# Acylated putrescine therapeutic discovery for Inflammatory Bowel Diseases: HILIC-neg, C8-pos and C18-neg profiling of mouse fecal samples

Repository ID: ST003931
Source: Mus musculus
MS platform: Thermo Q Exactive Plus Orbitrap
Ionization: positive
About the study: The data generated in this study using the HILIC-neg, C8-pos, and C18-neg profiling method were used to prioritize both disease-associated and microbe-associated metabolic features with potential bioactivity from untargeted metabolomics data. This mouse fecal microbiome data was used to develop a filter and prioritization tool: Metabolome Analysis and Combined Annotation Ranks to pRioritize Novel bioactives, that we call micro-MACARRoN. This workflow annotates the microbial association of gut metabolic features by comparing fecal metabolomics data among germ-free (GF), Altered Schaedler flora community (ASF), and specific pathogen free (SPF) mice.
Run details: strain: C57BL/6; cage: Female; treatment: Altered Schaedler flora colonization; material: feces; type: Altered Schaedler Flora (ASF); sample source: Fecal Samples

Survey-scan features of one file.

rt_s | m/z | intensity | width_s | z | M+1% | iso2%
604 | 861.658 | 1.6e6 | 4 | 1 | 58 | 17
606 | 758.222 | 2.1e6 | 3 | 1 | 70 | 55
610 | 360.323 | 2.6e6 | 133 | - | - | -
613 | 837.658 | 3.6e6 | 4 | 1 | 56 | 17
613 | 832.703 | 2.3e6 | 3 | 1 | 55 | -
618 | 650.645 | 3.7e6 | 4 | 1 | 48 | 14
618 | 672.626 | 1.5e6 | 4 | 1 | 49 | -
620 | 744.593 | 1.9e6 | 4 | 1 | 55 | 16
621 | 917.720 | 1.5e6 | 6 | 1 | 55 | 19
627 | 893.720 | 2.4e6 | 5 | 1 | 62 | -
627 | 888.765 | 2.3e6 | 5 | 1 | 63 | 20
628 | 562.535 | 6.0e6 | 3 | 1 | 45 | 10
628 | 545.508 | 1.5e6 | 5 | 1 | 44 | 11
628 | 819.626 | 6.3e6 | 3 | 1 | 60 | 19
629 | 814.670 | 7.6e6 | 3 | 1 | 61 | 18
632 | 934.747 | 6.9e6 | 5 | 1 | 58 | 18
643 | 948.763 | 6.9e6 | 5 | 1 | 59 | 19
646 | 812.655 | 2.9e6 | 3 | 1 | 62 | 19
646 | 817.610 | 2.6e6 | 4 | 1 | 60 | 18
660 | 812.655 | 4.9e7 | 4 | 1 | 60 | 18
660 | 817.609 | 1.9e7 | 4 | 1 | 60 | 19
660 | 795.628 | 8.8e6 | 4 | 1 | 58 | 17
660 | 826.670 | 7.2e6 | 4 | 1 | 59 | 18
660 | 833.583 | 2.0e6 | 5 | 1 | 59 | 22
662 | 892.738 | 4.6e6 | 4 | 1 | 61 | 21
662 | 897.693 | 2.5e6 | 4 | 1 | 57 | 23
670 | 873.694 | 1.4e6 | 4 | 1 | 59 | 19
670 | 868.738 | 1.7e6 | 4 | 1 | 57 | 21
674 | 915.682 | 2.8e6 | 5 | - | - | -
675 | 894.754 | 4.9e7 | 3 | 1 | 64 | 21
675 | 899.709 | 1.9e7 | 4 | 1 | 63 | 21
675 | 908.769 | 4.5e6 | 4 | 1 | 64 | 25
675 | 916.686 | 1.9e6 | 5 | 1 | 36 | 13
678 | 844.739 | 1.9e6 | 4 | 1 | 61 | 17
683 | 891.683 | 1.9e6 | 4 | - | - | -
683 | 870.754 | 2.7e7 | 4 | 1 | 62 | 19
683 | 875.709 | 1.3e7 | 4 | 1 | 61 | 19
683 | 884.769 | 2.8e6 | 4 | 1 | 61 | 22
685 | 766.649 | 2.4e6 | 3 | 1 | 57 | 18
686 | 820.738 | 2.3e6 | 3 | 1 | 57 | 18
687 | 288.289 | 3.9e6 | 313 | 1 | 19 | 2
687 | 858.754 | 1.5e6 | 3 | 1 | 66 | -
688 | 899.778 | 7.9e6 | 4 | 1 | 19 | -
689 | 896.769 | 1.7e8 | 4 | 1 | 63 | 20
689 | 910.783 | 1.0e7 | 5 | 1 | 62 | 21
689 | 901.724 | 2.6e7 | 6 | 1 | 60 | 21
689 | 917.697 | 3.1e6 | 7 | - | - | -
690 | 918.701 | 1.9e6 | 7 | - | - | -
692 | 846.754 | 7.5e6 | 4 | 1 | 60 | 17
692 | 851.709 | 2.5e6 | 4 | 1 | 59 | 19
693 | 682.649 | 1.8e6 | 4 | 1 | 51 | 16
694 | 796.738 | 2.0e6 | 4 | 1 | 57 | 17
696 | 872.769 | 1.7e8 | 3 | 1 | 60 | 19
696 | 877.724 | 2.8e7 | 5 | 1 | 58 | 18
696 | 886.783 | 1.1e7 | 4 | 1 | 59 | 19
696 | 894.698 | 1.9e6 | 5 | 1 | 33 | 13
697 | 893.697 | 2.9e6 | 6 | - | - | -
697 | 880.715 | 6.0e6 | 4 | 1 | 68 | 21
700 | 822.754 | 3.5e6 | 3 | 1 | 59 | 18
701 | 898.785 | 1.3e8 | 4 | 1 | 64 | 20
701 | 904.743 | 1.3e7 | 5 | 1 | 33 | -
702 | 912.800 | 8.6e6 | 5 | 1 | 64 | 22
702 | 919.714 | 2.2e6 | 6 | 1 | 68 | 28
702 | 903.740 | 2.0e7 | 5 | - | - | -
704 | 848.770 | 3.8e7 | 4 | 1 | 59 | 18
704 | 862.785 | 3.0e6 | 4 | 1 | 56 | 19
705 | 853.725 | 9.0e6 | 5 | 1 | 57 | 18
706 | 886.785 | 1.9e6 | 4 | 1 | 64 | -
707 | 924.800 | 1.6e6 | 5 | 1 | 66 | 22
708 | 671.573 | 2.4e6 | 3 | 1 | 51 | 12
708 | 666.618 | 5.5e6 | 3 | 1 | 51 | 13
708 | 369.351 | 3.3e6 | 4 | 1 | 31 | 5
710 | 874.785 | 8.7e7 | 4 | 1 | 60 | 19
710 | 888.800 | 6.6e6 | 5 | 1 | 63 | 21
711 | 879.740 | 1.8e7 | 5 | 1 | 61 | 19
711 | 895.714 | 2.2e6 | 5 | 1 | 61 | 23
713 | 697.589 | 2.5e6 | 3 | 1 | 52 | 14
713 | 395.367 | 2.0e6 | 4 | 1 | 33 | -
713 | 824.770 | 6.2e6 | 4 | 1 | 56 | 17
713 | 692.634 | 5.9e6 | 4 | 1 | 49 | 14
713 | 829.725 | 1.5e6 | 3 | 1 | 57 | 15
716 | 900.801 | 8.0e7 | 4 | 1 | 63 | 21
716 | 914.816 | 6.2e6 | 4 | 1 | 62 | 20
716 | 905.756 | 1.7e7 | 5 | 1 | 65 | 20
716 | 706.649 | 2.7e6 | 6 | 1 | 57 | -
716 | 921.730 | 2.1e6 | 6 | 1 | 63 | 26
717 | 409.383 | 2.4e6 | 6 | 1 | 34 | 8
719 | 850.786 | 1.6e7 | 4 | 1 | 58 | 18
719 | 855.741 | 4.5e6 | 4 | - | - | -
719 | 864.801 | 1.6e6 | 4 | 1 | 52 | 22
719 | 383.367 | 4.0e6 | 4 | 1 | 31 | 5
720 | 680.634 | 6.8e6 | 4 | 1 | 53 | -
720 | 856.744 | 2.7e6 | 4 | - | - | -
720 | 926.817 | 5.2e6 | 4 | 1 | 64 | 23
720 | 685.589 | 3.1e6 | 4 | 1 | 56 | 13
720 | 931.772 | 1.9e6 | 4 | 1 | 58 | 20
724 | 876.801 | 3.1e7 | 4 | 1 | 61 | 20
724 | 882.760 | 6.1e6 | 5 | - | - | -
724 | 890.816 | 3.1e6 | 4 | 1 | 61 | 20
725 | 881.756 | 1.0e7 | 5 | - | - | -
